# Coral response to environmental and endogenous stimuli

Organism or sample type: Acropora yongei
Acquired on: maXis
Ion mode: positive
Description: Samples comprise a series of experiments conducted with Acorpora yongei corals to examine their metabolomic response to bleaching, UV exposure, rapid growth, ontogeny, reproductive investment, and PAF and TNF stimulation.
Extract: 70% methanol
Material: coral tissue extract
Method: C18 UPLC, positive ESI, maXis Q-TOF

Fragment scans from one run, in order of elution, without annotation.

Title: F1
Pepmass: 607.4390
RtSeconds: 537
mzs: [105.070, 145.102, 161.130, 163.178, 189.125, 200.952, 213.170, 333.241, 334.239, 607.430]
intensities: [685, 511, 905, 540, 764, 635, 888, 1000, 646, 787]

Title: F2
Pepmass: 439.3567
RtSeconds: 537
mzs: [127.111, 137.110, 148.934, 198.031, 214.254, 232.042, 270.300, 284.858, 323.230, 437.235]
intensities: [740, 766, 714, 688, 753, 766, 883, 753, 714, 1000]

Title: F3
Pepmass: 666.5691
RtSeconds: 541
mzs: [226.948, 276.203, 297.202, 418.294, 419.169, 520.452, 549.839, 559.501, 604.470, 666.564]
intensities: [161, 178, 249, 158, 161, 170, 164, 164, 246, 1000]

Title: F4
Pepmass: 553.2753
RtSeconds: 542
mzs: [163.034, 385.273, 386.273, 387.286, 388.281, 417.299, 418.305, 418.357, 445.240, 550.631]
intensities: [114, 265, 136, 105, 112, 1000, 221, 120, 99, 142]

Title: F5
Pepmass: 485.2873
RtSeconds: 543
mzs: [161.007, 239.123, 255.295, 341.364, 385.272, 386.277, 387.296, 417.293, 418.294, 419.308]
intensities: [136, 186, 146, 156, 698, 150, 143, 1000, 199, 213]

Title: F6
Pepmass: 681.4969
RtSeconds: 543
mzs: [120.966, 164.008, 417.297, 518.495, 540.477, 541.483, 558.473, 638.454, 639.456, 681.496]
intensities: [250, 451, 415, 99, 1000, 372, 102, 597, 335, 517]

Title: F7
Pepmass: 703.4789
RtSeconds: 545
mzs: [158.963, 183.114, 226.952, 264.929, 291.915, 378.953, 424.330, 438.507, 506.996, 703.475]
intensities: [77, 89, 139, 80, 86, 92, 77, 101, 86, 1000]

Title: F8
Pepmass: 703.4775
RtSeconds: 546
mzs: [158.966, 167.978, 185.993, 193.195, 226.950, 238.901, 422.320, 427.115, 701.541, 703.474]
intensities: [233, 236, 165, 141, 285, 168, 225, 157, 168, 1000]

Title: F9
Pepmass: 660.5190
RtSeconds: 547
mzs: [262.253, 263.252, 280.262, 500.481, 501.488, 518.493, 519.495, 520.495, 598.457, 599.452]
intensities: [312, 87, 187, 606, 116, 1000, 414, 119, 102, 91]

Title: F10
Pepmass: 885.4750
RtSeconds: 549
mzs: [184.071, 226.943, 326.903, 370.002, 480.154, 583.287, 660.813, 817.485, 818.483, 819.491]
intensities: [87, 82, 82, 85, 84, 124, 85, 1000, 241, 212]

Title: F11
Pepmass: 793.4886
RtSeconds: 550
mzs: [158.965, 161.133, 183.117, 184.073, 195.097, 360.262, 364.108, 451.375, 452.376, 793.495]
intensities: [186, 252, 214, 1000, 205, 205, 218, 530, 423, 653]

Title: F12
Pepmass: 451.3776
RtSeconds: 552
mzs: [125.096, 181.084, 223.135, 225.068, 240.929, 242.293, 256.297, 391.270, 403.265, 451.374]
intensities: [193, 160, 178, 154, 163, 160, 151, 154, 184, 1000]

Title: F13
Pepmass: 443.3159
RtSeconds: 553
mzs: [179.142, 198.094, 335.083, 363.288, 389.304, 411.288, 412.292, 413.296, 414.308, 443.313]
intensities: [132, 112, 116, 122, 190, 1000, 654, 320, 120, 620]

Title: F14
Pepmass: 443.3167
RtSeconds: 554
mzs: [158.965, 321.108, 358.328, 389.304, 390.309, 411.288, 412.291, 413.298, 441.509, 443.312]
intensities: [37, 31, 30, 86, 59, 1000, 292, 160, 32, 597]

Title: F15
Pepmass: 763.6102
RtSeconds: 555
mzs: [184.072, 200.954, 226.953, 227.958, 285.939, 385.001, 393.297, 394.298, 395.303, 404.921]
intensities: [1000, 94, 107, 70, 61, 65, 973, 270, 165, 79]

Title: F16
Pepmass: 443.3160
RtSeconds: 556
mzs: [129.986, 150.122, 158.961, 184.893, 309.133, 390.310, 411.287, 411.350, 412.289, 443.314]
intensities: [89, 83, 92, 162, 86, 150, 1000, 83, 470, 516]

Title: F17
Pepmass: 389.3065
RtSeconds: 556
mzs: [91.053, 123.079, 135.114, 137.095, 149.023, 177.128, 179.143, 184.894, 333.241, 389.310]
intensities: [148, 430, 99, 146, 460, 116, 1000, 104, 123, 121]

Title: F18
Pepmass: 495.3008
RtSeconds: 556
mzs: [90.981, 133.104, 158.963, 209.114, 212.239, 226.952, 244.846, 361.179, 457.381, 495.300]
intensities: [92, 102, 166, 102, 113, 83, 99, 87, 92, 1000]

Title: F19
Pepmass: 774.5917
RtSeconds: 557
mzs: [104.107, 132.100, 184.070, 217.164, 226.950, 227.947, 243.196, 650.871, 772.512, 774.589]
intensities: [182, 126, 242, 152, 188, 130, 122, 138, 126, 1000]

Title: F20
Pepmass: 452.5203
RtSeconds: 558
mzs: [165.050, 182.896, 204.961, 234.071, 271.218, 318.826, 334.169, 372.157, 413.257, 452.517]
intensities: [101, 91, 124, 88, 93, 84, 86, 84, 172, 1000]

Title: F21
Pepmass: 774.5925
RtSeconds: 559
mzs: [132.101, 173.079, 200.951, 310.934, 363.297, 393.305, 394.296, 404.356, 464.886, 774.591]
intensities: [136, 134, 161, 144, 130, 221, 155, 193, 155, 1000]

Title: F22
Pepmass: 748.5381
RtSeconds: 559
mzs: [133.081, 184.072, 216.923, 268.934, 282.884, 336.931, 393.300, 394.294, 518.374, 748.535]
intensities: [171, 383, 155, 155, 166, 176, 194, 163, 155, 1000]

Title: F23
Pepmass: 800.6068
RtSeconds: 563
mzs: [104.105, 132.102, 184.074, 226.942, 330.257, 333.241, 353.199, 464.832, 549.783, 800.600]
intensities: [81, 76, 164, 59, 63, 57, 56, 60, 57, 1000]

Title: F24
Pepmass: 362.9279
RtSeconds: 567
mzs: [97.098, 158.965, 179.142, 183.141, 230.063, 232.190, 289.181, 289.208, 332.280, 361.239]
intensities: [290, 1000, 807, 246, 304, 261, 256, 271, 299, 401]

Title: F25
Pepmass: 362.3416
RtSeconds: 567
mzs: [104.966, 106.984, 123.079, 145.102, 149.019, 158.963, 179.141, 230.060, 230.088, 320.206]
intensities: [357, 313, 603, 324, 385, 1000, 855, 486, 324, 363]

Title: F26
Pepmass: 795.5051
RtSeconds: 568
mzs: [125.004, 158.974, 184.072, 184.123, 226.952, 336.914, 489.159, 661.295, 728.429, 795.502]
intensities: [116, 118, 473, 140, 210, 120, 120, 118, 116, 1000]

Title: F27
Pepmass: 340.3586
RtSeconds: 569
mzs: [100.075, 130.122, 212.233, 254.160, 296.291, 298.322, 325.186, 338.165, 338.351, 340.354]
intensities: [121, 146, 158, 83, 117, 125, 94, 88, 96, 1000]

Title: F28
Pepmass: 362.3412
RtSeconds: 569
mzs: [104.965, 107.091, 122.978, 123.079, 135.080, 158.963, 179.144, 185.007, 205.155, 308.241]
intensities: [439, 301, 301, 567, 301, 515, 1000, 383, 296, 322]

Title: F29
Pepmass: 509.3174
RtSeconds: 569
mzs: [235.132, 238.913, 242.854, 280.066, 343.249, 376.168, 442.191, 507.265, 507.339, 509.316]
intensities: [102, 143, 130, 132, 119, 138, 111, 106, 123, 1000]

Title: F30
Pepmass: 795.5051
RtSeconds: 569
mzs: [184.072, 206.086, 226.960, 341.213, 349.207, 385.262, 398.904, 647.575, 653.499, 795.507]
intensities: [1000, 140, 154, 124, 122, 116, 134, 118, 124, 201]
